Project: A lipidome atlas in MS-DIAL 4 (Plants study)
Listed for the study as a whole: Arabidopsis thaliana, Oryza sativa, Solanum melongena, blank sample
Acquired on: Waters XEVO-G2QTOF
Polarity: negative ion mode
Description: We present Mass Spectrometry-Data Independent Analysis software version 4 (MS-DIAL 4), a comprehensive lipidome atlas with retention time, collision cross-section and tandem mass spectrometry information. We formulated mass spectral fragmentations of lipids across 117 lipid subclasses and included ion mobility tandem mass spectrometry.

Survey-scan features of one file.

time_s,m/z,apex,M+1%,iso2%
433,197.808,5.7e2,-,-
433,1115.781,2.5e2,-,-
434,1054.770,6.2e2,-,-
434,796.641,6.1e2,-,-
434,195.812,4.0e2,-,-
434,137.033,3.5e2,-,-
434,673.486,2.5e2,-,-
434,1080.782,4.3e2,-,-
434,199.805,2.9e2,-,-
434,786.598,2.8e2,-,-
434,320.713,2.7e2,-,-
434,257.825,2.5e2,-,-
435,127.049,3.9e2,-,-
435,1081.800,3.0e2,-,-
435,139.051,2.7e2,-,-
435,1061.834,2.5e2,-,-
435,134.037,4.0e2,-,-
435,130.040,2.8e2,-,-
435,148.050,4.7e2,-,-
435,144.924,2.6e2,-,-
436,1062.819,3.9e2,-,-
436,197.804,5.6e2,-,-
436,485.284,3.4e2,-,-
436,139.007,2.4e2,-,-
436,125.034,3.8e2,-,-
437,231.934,3.9e2,-,-
437,1443.937,2.7e2,-,-
437,159.975,5.6e2,-,-
437,696.471,4.2e2,-,-
437,112.983,3.2e2,-,-
437,110.035,2.7e2,-,-
437,1090.805,2.5e2,-,-
437,1449.970,3.9e2,-,-
437,257.817,3.5e2,-,-
437,1061.815,3.0e2,-,-
437,137.034,2.5e2,-,-
438,691.435,4.2e2,-,-
438,818.600,5.8e2,-,-
438,197.811,4.4e2,-,-
438,245.949,3.6e2,-,-
438,1447.979,3.3e2,-,-
438,819.592,3.9e2,-,-
438,101.932,4.6e2,-,-
438,257.822,4.1e2,-,-
438,202.937,2.5e2,-,-
439,692.437,2.5e2,-,-
439,670.444,3.5e2,-,-
439,137.010,2.6e2,-,-
439,670.458,2.9e2,-,-
440,219.847,4.3e2,-,-
440,144.921,3.9e2,-,-
440,134.032,3.7e2,-,-
440,320.714,2.7e2,-,-
440,1450.985,2.4e2,-,-
440,255.822,5.9e2,-,-
441,187.940,6.2e2,-,-
441,697.474,5.3e2,-,-
441,142.883,4.8e2,-,-
441,101.936,3.3e2,-,-
441,231.933,3.2e2,-,-
442,669.447,5.4e2,-,-
442,1451.999,4.1e2,-,-
442,144.926,3.5e2,-,-
442,134.892,4.2e2,-,-
442,106.041,2.9e2,-,-
442,255.819,2.9e2,-,-
443,696.460,4.9e2,-,-
443,221.842,3.1e2,-,-
443,870.620,3.1e2,-,-
443,130.995,2.4e2,-,-
443,1447.934,4.1e2,-,-
443,226.898,2.9e2,-,-
443,937.530,5.6e2,82,56
443,106.040,5.0e2,-,-
443,691.425,3.0e2,-,-
444,137.007,4.0e2,-,-
444,257.823,3.3e2,-,-
444,951.511,3.1e2,95,-
444,125.032,2.6e2,-,-
444,1445.927,4.4e2,-,-
444,696.472,4.0e2,-,-
444,134.036,3.0e2,-,-
444,255.824,4.7e2,-,-
444,694.447,3.6e2,-,-
445,136.048,4.7e2,-,-
445,870.632,3.1e2,-,-
445,159.975,6.9e2,-,-
445,231.930,4.3e2,-,-
445,1030.772,4.0e2,-,-
445,1449.975,2.9e2,-,-
446,693.442,6.8e2,-,-
446,1041.798,6.0e2,-,-
446,1153.770,4.3e2,-,-
446,221.837,2.7e2,-,-
446,136.052,4.1e2,-,-
446,1031.788,3.9e2,-,-
446,543.488,3.9e2,-,-
446,1057.803,2.6e2,-,-
447,543.498,3.4e2,-,-
447,199.809,2.7e2,-,-
448,672.468,4.6e2,-,-
448,199.804,3.6e2,-,-
448,102.932,2.9e2,-,-
448,1031.778,3.0e2,-,-
448,197.808,5.8e2,-,-
448,201.955,2.6e2,-,-
449,691.439,2.6e2,-,-
449,162.893,3.5e2,-,-
449,148.052,3.4e2,-,-
449,150.069,2.7e2,-,-
450,1447.966,3.3e2,-,-
450,156.983,2.8e2,-,-
450,1066.819,7.1e2,-,-
450,219.844,3.2e2,-,-
450,137.008,3.0e2,-,-
450,116.929,2.5e2,-,-
451,136.050,3.1e2,-,-
451,1056.798,2.7e2,-,-
451,122.036,2.6e2,-,-
451,255.819,3.5e2,-,-
451,134.034,3.2e2,-,-
451,941.747,3.1e2,71,-
452,123.057,4.8e2,-,-
452,107.025,3.3e2,-,-
452,696.474,4.7e2,72,-
452,142.884,3.9e2,-,-
452,670.455,3.2e2,-,-
453,1066.811,5.2e2,-,-
453,1055.803,3.1e2,-,-
454,110.036,4.7e2,-,-
454,219.844,4.4e2,-,-
454,122.037,2.5e2,-,-
454,101.934,4.6e2,-,-
454,224.902,3.4e2,-,-
454,137.006,3.1e2,-,-
454,697.479,4.1e2,-,-
454,187.943,4.0e2,-,-
454,148.051,3.1e2,-,-
454,101.930,2.8e2,-,-
454,955.761,3.3e2,-,-
454,150.067,3.1e2,-,-
455,691.426,3.8e2,-,-
455,734.459,3.7e2,-,-
455,938.548,3.1e2,-,-
455,255.822,4.4e2,-,-
455,1091.838,4.4e2,-,-
455,672.478,3.8e2,-,-
455,694.458,4.1e2,-,-
456,199.807,3.8e2,-,-
456,102.933,2.6e2,-,-
456,142.882,4.2e2,-,-
456,697.486,3.2e2,-,-
456,130.043,3.2e2,-,-
456,136.052,4.5e2,-,-
456,670.453,2.5e2,-,-
457,124.051,5.1e2,-,-
457,110.038,4.8e2,-,-
457,134.036,3.4e2,-,-
457,112.987,2.7e2,-,-
457,255.818,4.1e2,-,-
457,120.056,2.6e2,-,-
457,320.716,2.5e2,-,-
457,960.734,2.5e2,-,-
457,200.857,2.7e2,-,-
457,116.930,2.4e2,-,-
457,697.470,4.7e2,-,-
457,107.025,3.3e2,-,-
458,195.812,3.8e2,-,-
458,933.735,3.3e2,-,-
458,669.458,6.2e2,-,-
459,127.050,3.2e2,-,-
459,201.957,4.9e2,-,-
460,197.808,4.1e2,-,-
460,219.843,3.4e2,-,-
460,137.009,2.9e2,-,-
460,150.067,2.5e2,-,-
460,322.709,2.4e2,-,-
460,106.040,5.8e2,-,-
460,113.001,4.0e2,-,-
460,156.981,2.8e2,-,-
460,1089.860,5.7e2,-,-
460,952.515,4.9e2,-,-
460,257.820,4.7e2,-,-
460,694.450,3.7e2,-,-
460,939.546,2.9e2,-,-
460,146.935,2.7e2,-,-
461,159.977,5.7e2,-,-
461,144.922,4.6e2,-,-
461,245.947,3.1e2,-,-
461,145.930,3.2e2,-,-
462,124.049,4.9e2,-,-
462,697.481,4.4e2,-,-
462,134.039,3.5e2,-,-
462,937.548,5.0e2,-,-
462,190.885,3.9e2,-,-
463,110.037,4.6e2,-,-
463,231.930,4.0e2,-,-
463,673.481,2.6e2,-,-
463,101.935,5.0e2,-,-
463,938.539,4.2e2,-,-
463,197.810,3.2e2,-,-
463,955.775,5.6e2,-,-
463,106.036,3.6e2,-,-
463,697.474,4.8e2,-,-
464,257.817,3.0e2,-,-
464,112.984,4.9e2,-,-
464,127.050,2.5e2,-,-
464,694.449,3.4e2,-,-
465,955.764,5.5e2,43,24
465,945.742,3.4e2,-,-
465,672.475,4.3e2,-,-
465,102.932,3.5e2,-,-
465,137.013,3.2e2,-,-
465,195.813,2.4e2,-,-
466,187.944,4.5e2,-,-
466,231.935,4.5e2,-,-
466,106.043,4.4e2,-,-
466,1116.869,3.5e2,-,-
466,120.058,3.1e2,-,-
466,134.036,2.6e2,-,-
466,219.843,4.6e2,-,-
467,937.523,4.2e2,-,-
467,1115.867,2.9e2,-,-
467,697.486,4.4e2,-,-
468,969.781,4.4e2,-,-
468,257.818,3.4e2,-,-
468,255.822,3.3e2,-,-
468,1141.892,2.7e2,-,-
468,101.930,4.1e2,-,-
468,938.539,2.9e2,-,-
468,125.037,2.8e2,-,-
468,245.947,2.7e2,-,-
469,696.469,4.9e2,-,-
469,150.069,3.1e2,-,-
469,124.048,4.9e2,-,-
469,151.056,3.6e2,-,-
469,144.882,4.8e2,-,-
469,670.455,2.6e2,-,-
470,106.042,3.5e2,-,-
470,142.881,5.2e2,-,-
470,320.715,3.2e2,-,-
470,257.821,3.3e2,-,-
470,187.943,2.9e2,-,-
471,197.809,4.8e2,-,-
471,939.539,2.8e2,-,-
471,243.951,2.4e2,-,-
471,255.821,3.0e2,-,-
471,123.054,2.5e2,-,-
472,696.478,5.6e2,-,-
472,106.039,3.0e2,-,-
472,245.943,2.4e2,-,-
472,112.995,4.8e2,-,-
472,136.053,4.4e2,-,-
473,231.932,4.2e2,-,-
473,951.501,4.2e2,-,-
473,137.008,2.6e2,-,-
473,130.039,2.6e2,-,-
473,693.452,5.6e2,-,-
473,219.844,3.2e2,-,-
473,691.422,2.6e2,-,-
475,123.053,4.4e2,-,-
475,195.814,3.8e2,-,-
475,110.038,2.8e2,-,-
475,127.049,2.6e2,-,-
475,160.892,2.5e2,-,-
475,115.921,2.4e2,-,-
475,535.541,5.8e2,-,-
475,124.052,5.2e2,-,-
475,255.825,3.4e2,-,-
475,199.805,3.0e2,-,-
476,670.444,4.4e2,-,-
476,536.544,3.6e2,-,-
476,245.943,2.9e2,-,-
476,948.749,2.8e2,87,-
476,102.937,2.6e2,-,-
476,937.534,4.3e2,-,-
476,751.634,2.4e2,-,-
476,102.931,3.9e2,-,-
477,137.029,2.6e2,-,-
477,159.975,5.1e2,-,-
477,947.741,3.9e2,-,-
477,187.940,5.7e2,-,-
477,125.036,2.6e2,-,-
477,197.808,3.6e2,-,-
477,134.037,3.2e2,-,-
477,195.809,3.1e2,-,-
478,959.737,5.7e2,-,-
478,148.051,3.6e2,-,-
478,672.477,3.4e2,-,-
478,123.057,3.6e2,-,-
478,127.053,3.5e2,-,-
478,107.025,3.0e2,-,-
478,144.922,2.7e2,-,-
478,160.973,2.7e2,-,-
478,322.719,2.7e2,-,-
479,160.981,3.1e2,-,-
479,245.950,2.7e2,-,-
479,249.974,2.5e2,-,-
479,970.778,4.7e2,-,-
479,231.931,4.2e2,-,-
480,694.456,2.7e2,-,-
480,200.859,2.5e2,-,-
480,195.813,5.0e2,-,-
480,150.069,3.6e2,-,-
481,110.039,3.9e2,-,-
481,127.049,2.4e2,-,-
481,197.809,5.0e2,-,-
481,110.034,4.8e2,-,-
481,187.941,3.7e2,-,-
481,672.467,3.5e2,-,-
482,991.779,3.4e2,-,-
482,137.038,3.0e2,-,-
482,107.027,2.8e2,-,-
482,1118.894,5.0e2,-,-
482,137.008,2.8e2,-,-
482,257.819,2.6e2,-,-
483,694.458,4.0e2,-,-
483,156.980,3.2e2,-,-
483,127.051,5.4e2,-,-
483,697.485,2.8e2,-,-
483,110.041,3.8e2,-,-
483,142.882,3.7e2,-,-
483,120.057,2.5e2,-,-
483,101.933,5.8e2,-,-
483,136.052,4.1e2,-,-
483,691.441,2.6e2,-,-
483,673.480,2.4e2,-,-
484,139.052,3.1e2,-,-
484,204.937,4.1e2,-,-
484,123.059,3.4e2,-,-
484,961.763,6.9e2,76,-
484,696.469,5.1e2,-,-
484,672.476,3.5e2,-,-
484,257.822,3.4e2,-,-
485,156.982,2.5e2,-,-
485,231.934,3.0e2,-,-
485,134.036,3.9e2,-,-
485,110.037,5.1e2,-,-
486,134.039,4.7e2,-,-
486,197.807,3.4e2,-,-
486,245.951,3.0e2,-,-
486,150.064,3.0e2,-,-
486,219.850,2.6e2,-,-
486,187.944,3.7e2,-,-
486,231.929,3.4e2,-,-
487,159.894,2.4e2,-,-
487,697.476,4.4e2,-,-
487,144.923,4.5e2,-,-
487,106.041,3.9e2,-,-
487,162.895,3.5e2,-,-
487,672.470,2.5e2,-,-
488,694.457,4.1e2,-,-
488,219.845,4.2e2,-,-
488,243.954,3.7e2,-,-
488,952.522,2.5e2,-,-
488,120.055,2.7e2,-,-
488,160.893,3.6e2,-,-
489,255.822,3.2e2,-,-
489,150.066,4.4e2,-,-
489,137.009,3.1e2,-,-
490,972.789,5.1e2,-,-
490,697.488,3.1e2,-,-
490,127.052,3.4e2,-,-
490,196.883,2.6e2,-,-
490,148.051,3.6e2,-,-
490,112.987,2.9e2,-,-
490,939.538,4.1e2,-,-
491,245.949,4.3e2,-,-
491,231.930,3.9e2,-,-
491,696.479,3.1e2,-,-
491,144.925,3.8e2,-,-
491,320.718,3.2e2,-,-
491,146.922,2.8e2,-,-
491,110.038,3.5e2,-,-
491,204.939,2.7e2,-,-
492,197.811,4.6e2,-,-
492,144.881,4.2e2,-,-
492,697.475,4.7e2,-,-
493,257.819,3.5e2,-,-
493,146.966,2.6e2,-,-
493,187.938,4.1e2,-,-
494,672.468,5.4e2,-,-
494,134.035,3.6e2,-,-
494,101.936,3.5e2,-,-
494,219.849,2.5e2,-,-
494,320.721,3.2e2,-,-
494,732.431,2.5e2,-,-
494,794.602,2.4e2,-,-
494,231.934,5.5e2,-,-
495,160.974,2.7e2,-,-
495,697.484,3.9e2,-,-
495,146.878,3.4e2,-,-
495,670.461,4.2e2,-,-
495,187.943,3.7e2,-,-
495,794.618,3.3e2,-,-
495,672.475,4.8e2,-,-
496,219.845,3.5e2,-,-
496,985.817,3.5e2,-,-
496,322.715,2.7e2,-,-
496,697.472,3.0e2,-,-
